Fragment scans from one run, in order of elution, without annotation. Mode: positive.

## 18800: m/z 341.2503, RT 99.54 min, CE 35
210.857 4
229.074 3
295.325 6
299.322 6
313.216 3
323.370 100

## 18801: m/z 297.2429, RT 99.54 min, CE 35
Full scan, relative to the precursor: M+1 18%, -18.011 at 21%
112.935 4
139.097 5
156.898 2
168.826 2
183.033 3
197.016 5
205.036 7
209.023 3
211.040 12
221.241 7
235.273 2
239.140 18
243.047 4
261.001 5
279.186 100
281.155 3

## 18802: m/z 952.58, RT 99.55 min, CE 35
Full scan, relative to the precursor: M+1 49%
311.068 20
329.374 32
373.379 14
415.165 12
445.137 8
467.518 4
473.368 9
477.531 32
505.174 4
567.648 8
655.346 15
656.653 10
681.745 6
697.410 12
701.341 8
726.849 9
787.501 9
800.436 11
831.216 17
884.546 11
935.535 100
936.196 33
937.162 21

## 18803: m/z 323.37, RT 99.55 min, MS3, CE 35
106.982 8
131.029 5
151.142 22
161.014 7
167.107 9
168.976 17
183.164 41
205.180 5
210.929 7
215.009 10
223.309 17
227.103 8
245.296 50
247.555 36
265.285 22
277.227 54
287.238 21
295.585 17
305.424 100

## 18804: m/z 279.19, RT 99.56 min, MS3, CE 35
104.965 15
129.106 8
133.078 21
135.087 11
137.223 13
138.999 11
149.113 12
152.819 11
154.968 45
165.171 10
168.890 10
177.297 10
189.429 15
221.358 100
237.502 65
243.502 14
251.398 18
261.373 26

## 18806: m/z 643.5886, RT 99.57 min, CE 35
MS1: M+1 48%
215.125 26
253.309 4
309.098 21
310.150 20
336.376 30
359.848 14
397.077 17
415.350 18
455.250 21
508.545 7
524.446 13
534.051 28
543.272 23
548.851 6
558.287 27
564.552 22
572.494 18
573.372 31
590.352 10
597.999 18
612.122 7
625.363 100

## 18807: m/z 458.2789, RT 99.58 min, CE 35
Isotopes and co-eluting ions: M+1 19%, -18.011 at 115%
146.856 24
175.080 32
206.967 21
279.320 39
380.729 16
394.229 9
396.464 12
409.147 10
422.452 11
439.386 46
440.198 100
440.939 87

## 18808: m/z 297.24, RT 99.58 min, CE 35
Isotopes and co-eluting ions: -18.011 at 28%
167.010 3
170.967 4
188.799 6
197.252 4
209.216 6
210.983 6
223.219 12
224.182 3
236.968 3
239.207 7
251.086 7
253.215 4
279.168 100
280.273 5

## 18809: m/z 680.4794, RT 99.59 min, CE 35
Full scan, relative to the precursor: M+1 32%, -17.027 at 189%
291.152 74
334.349 29
335.333 67
368.311 25
434.885 31
536.015 45
585.053 100
619.145 48
631.579 40
634.775 19
662.569 71

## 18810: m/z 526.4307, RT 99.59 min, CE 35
256.236 3
277.076 2
314.337 3
327.259 7
391.363 3
417.839 3
445.482 2
446.336 3
458.150 3
459.488 8
484.849 4
495.299 5
500.197 3
509.201 100
509.858 3

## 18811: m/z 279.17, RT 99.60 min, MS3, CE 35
84.844 9
95.036 11
97.167 2
99.051 4
106.999 9
109.175 8
111.208 4
119.074 9
121.013 7
123.055 6
127.043 3
132.981 14
145.008 6
147.030 26
151.064 5
153.130 3
158.975 5
168.986 13
175.039 6
179.147 4
183.100 20
187.208 8
191.339 3
197.056 9
203.197 20
205.279 5
215.161 19
217.368 6
221.266 100
233.273 4
237.271 35
243.233 13
261.184 51

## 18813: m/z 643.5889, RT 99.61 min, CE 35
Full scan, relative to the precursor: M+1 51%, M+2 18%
228.242 17
281.025 9
347.126 12
354.133 9
392.422 9
403.385 24
439.104 16
490.434 23
522.848 41
553.700 42
559.354 31
568.301 9
576.389 21
587.548 35
594.305 42
596.900 100
612.568 31
624.893 27
625.798 25

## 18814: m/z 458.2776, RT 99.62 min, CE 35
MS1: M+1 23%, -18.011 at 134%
134.968 3
137.015 6
153.120 10
161.006 22
183.079 20
205.085 10
207.103 9
220.894 7
225.905 9
241.235 10
295.285 8
313.863 8
319.272 5
323.199 3
327.093 5
362.278 7
367.199 8
371.369 3
379.380 60
387.742 5
395.049 17
403.380 16
408.804 28
420.334 4
427.147 7
439.300 72
440.279 100
441.497 7

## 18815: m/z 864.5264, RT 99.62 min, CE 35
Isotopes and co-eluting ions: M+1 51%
293.014 9
313.319 5
329.368 3
371.178 4
397.008 10
416.812 5
440.969 4
549.966 7
550.665 7
581.559 4
584.134 16
637.305 6
639.272 5
655.529 6
715.283 15
741.411 11
742.718 10
743.355 61
846.050 24
847.227 100

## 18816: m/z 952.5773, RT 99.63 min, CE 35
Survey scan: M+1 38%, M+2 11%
327.353 16
329.236 32
331.146 16
352.689 22
431.456 18
461.147 10
476.777 9
477.474 10
671.273 5
695.643 27
715.379 11
787.490 15
834.593 22
847.783 25
935.131 100
936.227 16
937.146 7
948.951 12

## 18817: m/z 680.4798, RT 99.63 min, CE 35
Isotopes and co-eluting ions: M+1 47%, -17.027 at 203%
188.136 24
245.032 9
446.096 15
478.653 24
555.263 15
568.384 15
589.318 30
641.950 25
644.073 68
649.436 20
662.449 100
663.094 9
663.722 40

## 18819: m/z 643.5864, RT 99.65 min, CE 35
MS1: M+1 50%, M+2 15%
199.116 12
225.173 10
282.206 14
285.026 17
355.098 11
373.259 12
377.302 9
413.202 19
420.045 19
438.056 14
448.363 27
476.093 16
508.450 14
517.483 17
528.337 6
529.506 18
543.398 24
555.083 22
561.422 24
565.273 27
594.235 7
607.558 68
608.230 15
625.578 100
626.555 24

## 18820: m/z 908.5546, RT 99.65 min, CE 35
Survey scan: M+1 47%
277.320 6
308.784 11
329.259 35
353.100 12
373.222 26
383.148 5
424.927 31
461.221 9
477.188 31
520.855 25
563.921 20
577.784 11
610.936 7
639.564 37
653.581 28
655.427 14
683.372 6
697.409 7
743.493 7
771.943 8
779.680 7
787.296 100
787.915 10
796.403 12
891.401 92

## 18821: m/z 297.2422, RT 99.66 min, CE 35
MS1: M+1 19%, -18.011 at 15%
111.081 3
149.143 2
183.217 4
196.917 17
211.010 4
221.053 5
239.198 12
243.197 3
261.184 4
279.219 100
281.312 3

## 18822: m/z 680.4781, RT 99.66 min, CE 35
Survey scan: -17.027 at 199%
344.223 11
349.425 30
387.192 7
473.514 28
498.482 8
548.348 27
556.117 6
631.498 7
644.701 25
661.201 28
662.413 100
663.408 85
664.094 16

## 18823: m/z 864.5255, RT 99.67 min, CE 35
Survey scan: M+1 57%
287.924 5
311.307 5
417.111 13
464.802 2
477.191 20
520.635 12
549.205 9
566.801 4
595.716 6
599.737 9
611.165 3
615.551 12
627.361 19
653.346 11
682.654 5
743.351 63
749.625 12
808.535 6
836.431 3
847.210 100
848.139 11

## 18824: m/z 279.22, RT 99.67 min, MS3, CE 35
95.161 8
96.031 4
97.176 10
104.784 19
109.015 9
119.024 12
121.072 8
133.060 17
134.973 19
139.079 20
151.329 5
153.105 38
161.102 6
165.053 6
178.803 5
183.143 20
187.146 11
188.971 6
203.113 69
207.347 7
221.111 100
235.491 10
237.306 64
243.243 48
250.276 8
251.269 12
261.160 78

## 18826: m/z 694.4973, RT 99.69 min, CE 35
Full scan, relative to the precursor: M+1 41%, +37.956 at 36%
607.350 8
663.448 100

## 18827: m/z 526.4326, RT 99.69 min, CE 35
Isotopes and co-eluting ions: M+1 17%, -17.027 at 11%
221.109 5
272.240 2
327.109 3
361.134 3
401.228 2
459.341 5
463.410 3
491.162 3
495.415 6
508.514 12
509.417 100

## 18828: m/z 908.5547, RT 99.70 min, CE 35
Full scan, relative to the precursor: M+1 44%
321.992 56
505.037 23
697.476 38
769.521 30
858.840 13
891.363 100

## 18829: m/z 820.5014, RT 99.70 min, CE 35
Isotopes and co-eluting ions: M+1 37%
328.730 4
373.145 3
463.528 2
477.187 11
521.166 3
523.388 3
548.071 3
548.994 6
554.308 3
563.683 3
595.260 8
655.396 4
658.105 5
697.085 2
699.351 43
715.336 4
759.461 10
771.516 3
784.586 2
787.910 2
802.132 5
803.379 100

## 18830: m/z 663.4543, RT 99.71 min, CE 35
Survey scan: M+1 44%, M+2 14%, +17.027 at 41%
490.302 2
551.254 11
552.320 37
607.305 27
608.372 100
615.181 2

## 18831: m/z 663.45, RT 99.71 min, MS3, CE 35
495.169 3
551.343 56
607.356 100

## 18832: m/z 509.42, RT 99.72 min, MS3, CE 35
174.997 17
177.031 9
182.794 9
221.097 6
265.261 36
283.116 8
287.210 7
309.151 9
314.952 23
327.265 100
349.279 4
375.127 12
421.500 17
465.393 10

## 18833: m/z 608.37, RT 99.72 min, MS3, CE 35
496.360 21
551.261 18
552.244 100
552.862 2

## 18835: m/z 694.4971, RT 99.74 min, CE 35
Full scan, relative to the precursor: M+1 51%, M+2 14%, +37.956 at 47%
607.423 5
663.378 100

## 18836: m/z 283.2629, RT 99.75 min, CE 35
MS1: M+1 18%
100.962 2
123.013 6
135.177 4
148.924 2
155.065 3
163.188 2
188.778 3
207.161 2
224.928 7
241.011 3
248.251 2
265.235 100

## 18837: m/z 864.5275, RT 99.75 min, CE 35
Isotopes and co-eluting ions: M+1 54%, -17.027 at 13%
251.270 7
355.167 8
375.410 3
507.345 2
551.534 6
558.888 5
591.240 5
611.239 3
639.265 13
698.924 5
743.356 43
756.413 2
810.868 2
827.780 7
833.563 3
846.706 4
847.449 100

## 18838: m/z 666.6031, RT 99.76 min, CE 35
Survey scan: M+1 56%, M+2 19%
263.294 5
324.333 3
349.380 3
352.884 3
381.245 10
382.698 13
389.315 6
415.735 15
431.829 8
438.140 6
439.016 6
445.174 16
456.411 5
544.432 5
555.638 5
569.358 3
572.017 4
573.834 10
577.315 5
579.342 7
581.627 3
585.363 8
612.728 6
618.101 4
621.505 27
625.440 11
631.515 8
639.566 4
642.549 23
649.620 100

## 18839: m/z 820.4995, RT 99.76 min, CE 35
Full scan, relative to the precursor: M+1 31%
265.031 3
269.267 5
309.147 4
327.303 7
329.304 12
355.383 6
357.168 9
368.432 3
397.227 5
477.363 11
551.345 5
560.617 5
566.934 4
578.425 3
594.810 4
607.728 2
655.240 8
661.656 8
681.103 9
683.632 6
699.358 91
745.853 7
763.422 5
764.449 3
785.403 5
802.602 61
803.452 100

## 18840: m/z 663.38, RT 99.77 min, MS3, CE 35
495.155 4
551.291 35
607.349 100

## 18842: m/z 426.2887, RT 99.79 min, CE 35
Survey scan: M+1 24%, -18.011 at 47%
195.154 7
213.915 8
225.146 5
237.082 4
252.232 3
280.698 9
306.720 5
309.358 4
314.899 3
326.175 6
339.297 4
373.258 4
377.110 14
382.458 6
389.220 3
390.186 7
395.427 13
399.271 7
408.018 100
409.228 20

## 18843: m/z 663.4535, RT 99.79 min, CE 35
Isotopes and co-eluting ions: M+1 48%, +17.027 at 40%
495.295 5
551.346 53
607.342 100

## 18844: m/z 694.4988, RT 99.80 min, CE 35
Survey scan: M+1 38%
607.181 5
663.467 100

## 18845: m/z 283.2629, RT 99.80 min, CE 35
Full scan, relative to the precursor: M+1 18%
97.057 3
99.107 7
106.973 11
109.049 10
115.041 6
118.932 4
121.039 4
123.091 12
135.175 15
141.152 5
149.012 15
155.001 4
163.017 9
177.186 5
193.229 2
198.841 7
205.129 23
211.121 5
225.274 3
239.290 5
242.036 7
247.242 50
265.139 100

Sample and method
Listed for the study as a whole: food metagenome, blank sample
MS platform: LTQ-FT (Thermo Fisher Scientific)
This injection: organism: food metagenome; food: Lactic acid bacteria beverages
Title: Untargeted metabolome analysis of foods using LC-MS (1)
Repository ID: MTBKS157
